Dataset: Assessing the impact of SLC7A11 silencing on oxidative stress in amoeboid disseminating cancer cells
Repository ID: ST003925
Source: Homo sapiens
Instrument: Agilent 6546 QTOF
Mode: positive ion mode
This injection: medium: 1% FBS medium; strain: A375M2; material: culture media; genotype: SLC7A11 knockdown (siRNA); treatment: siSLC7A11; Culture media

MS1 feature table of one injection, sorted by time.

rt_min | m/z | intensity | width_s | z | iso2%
10.04 | 617.137 | 6.3e3 | 4 | - | -
10.04 | 732.492 | 6.2e3 | 4 | - | -
10.04 | 239.965 | 6.0e3 | 18 | - | -
10.06 | 133.030 | 3.3e4 | 5 | - | -
10.06 | 518.290 | 1.0e4 | 6 | - | -
10.06 | 267.118 | 1.0e4 | 8 | - | -
10.06 | 496.309 | 8.5e3 | 6 | - | -
10.06 | 539.263 | 8.1e3 | 5 | - | -
10.06 | 352.068 | 5.7e3 | 8 | - | -
10.08 | 412.612 | 1.9e4 | 9 | 2 | -
10.08 | 536.140 | 1.9e4 | 7 | 1 | -
10.08 | 703.127 | 1.0e4 | 8 | - | -
10.08 | 416.224 | 9.6e3 | 5 | - | -
10.08 | 1146.960 | 8.4e3 | 6 | 2 | -
10.08 | 238.022 | 7.9e3 | 10 | - | -
10.08 | 564.354 | 7.1e3 | 4 | - | -
10.08 | 770.299 | 6.9e3 | 4 | - | -
10.08 | 890.161 | 6.9e3 | 7 | - | -
10.08 | 538.540 | 6.7e3 | 8 | - | -
10.08 | 770.965 | 6.6e3 | 4 | - | -
10.08 | 687.152 | 6.3e3 | 7 | - | -
10.08 | 664.182 | 6.3e3 | 8 | - | -
10.09 | 361.078 | 3.6e4 | 7 | 1 | -
10.09 | 431.585 | 2.6e4 | 7 | - | -
10.09 | 587.146 | 2.0e4 | 8 | 1 | -
10.09 | 218.010 | 1.8e4 | 8 | - | -
10.09 | 412.084 | 1.4e4 | 8 | - | -
10.09 | 393.973 | 1.1e4 | 9 | - | -
10.09 | 453.339 | 9.3e3 | 6 | - | -
10.09 | 1044.137 | 7.6e3 | 8 | 1 | -
10.09 | 373.594 | 6.9e3 | 6 | - | -
10.09 | 519.564 | 6.9e3 | 7 | - | -
10.09 | 489.119 | 6.7e3 | 8 | - | -
10.09 | 884.142 | 6.3e3 | 8 | - | -
10.09 | 845.196 | 6.2e3 | 8 | - | -
10.09 | 182.051 | 5.8e3 | 11 | - | -
10.11 | 823.214 | 1.9e4 | 8 | - | -
10.11 | 862.162 | 1.8e4 | 8 | 1 | 25
10.11 | 1038.124 | 1.6e4 | 8 | 1 | 30
10.11 | 868.177 | 1.3e4 | 8 | 1 | 33
10.11 | 1022.157 | 1.3e4 | 6 | 1 | 28
10.11 | 174.021 | 1.1e4 | 7 | - | -
10.11 | 447.138 | 1.1e4 | 7 | - | -
10.11 | 765.741 | 7.5e3 | 5 | 3 | -
10.11 | 432.583 | 6.6e3 | 8 | - | -
10.11 | 1076.074 | 6.1e3 | 7 | - | -
10.13 | 551.234 | 3.6e4 | 5 | 1 | 10
10.13 | 113.070 | 3.1e4 | 6 | - | -
10.13 | 224.027 | 2.3e4 | 6 | - | -
10.13 | 887.333 | 2.3e4 | 7 | 2 | -
10.13 | 105.043 | 2.1e4 | 9 | - | -
10.13 | 183.111 | 2.0e4 | 6 | - | -
10.13 | 890.339 | 1.8e4 | 7 | 2 | -
10.13 | 591.890 | 1.5e4 | 7 | 3 | -
10.13 | 579.232 | 1.5e4 | 5 | - | -
10.13 | 474.150 | 1.4e4 | 5 | - | -
10.13 | 138.090 | 1.4e4 | 5 | - | -
10.13 | 573.215 | 1.3e4 | 5 | - | -
10.13 | 425.156 | 1.1e4 | 6 | - | -
10.13 | 898.325 | 1.1e4 | 6 | 2 | -
10.13 | 325.121 | 9.8e3 | 6 | - | -
10.13 | 535.257 | 9.5e3 | 5 | - | -
10.13 | 341.099 | 9.2e3 | 6 | - | -
10.13 | 502.149 | 8.8e3 | 5 | - | -
10.13 | 898.819 | 8.7e3 | 6 | 2 | -
10.13 | 1060.105 | 8.0e3 | 8 | - | -
10.13 | 727.196 | 7.7e3 | 4 | - | -
10.13 | 455.079 | 7.7e3 | 6 | - | -
10.13 | 496.132 | 7.3e3 | 5 | - | -
10.13 | 239.136 | 6.0e3 | 5 | - | -
10.13 | 477.061 | 6.0e3 | 4 | - | -
10.13 | 409.178 | 5.8e3 | 5 | - | -
10.13 | 124.074 | 5.7e3 | 5 | - | -
10.13 | 193.131 | 5.6e3 | 5 | - | -
10.13 | 774.250 | 5.5e3 | 5 | - | -
10.14 | 169.132 | 2.8e4 | 6 | 1 | -
10.14 | 125.070 | 2.7e4 | 5 | - | -
10.14 | 158.116 | 2.4e4 | 6 | - | -
10.14 | 220.933 | 1.7e4 | 15 | - | -
10.14 | 493.037 | 1.6e4 | 7 | - | -
10.14 | 635.149 | 1.6e4 | 7 | 1 | -
10.14 | 141.064 | 1.1e4 | 6 | - | -
10.14 | 557.244 | 1.0e4 | 5 | - | -
10.14 | 290.193 | 1.0e4 | 6 | - | -
10.14 | 647.018 | 8.7e3 | 5 | - | -
10.14 | 835.366 | 8.7e3 | 4 | - | -
10.14 | 749.175 | 8.2e3 | 4 | - | -
10.14 | 901.331 | 7.7e3 | 6 | 2 | -
10.14 | 515.020 | 7.1e3 | 16 | - | -
10.14 | 457.226 | 6.8e3 | 5 | - | -
10.14 | 668.998 | 6.4e3 | 5 | - | -
10.14 | 317.085 | 6.2e3 | 6 | - | -
10.14 | 281.078 | 5.9e3 | 5 | - | -
10.14 | 106.036 | 5.6e3 | 7 | - | -
10.16 | 190.178 | 1.4e4 | 5 | - | -
10.16 | 142.158 | 9.9e3 | 5 | - | -
10.18 | 814.830 | 2.9e4 | 5 | 2 | -
10.18 | 803.840 | 1.8e4 | 5 | 2 | -
10.18 | 359.031 | 1.5e4 | 22 | - | -
10.18 | 822.813 | 1.2e4 | 6 | 2 | -
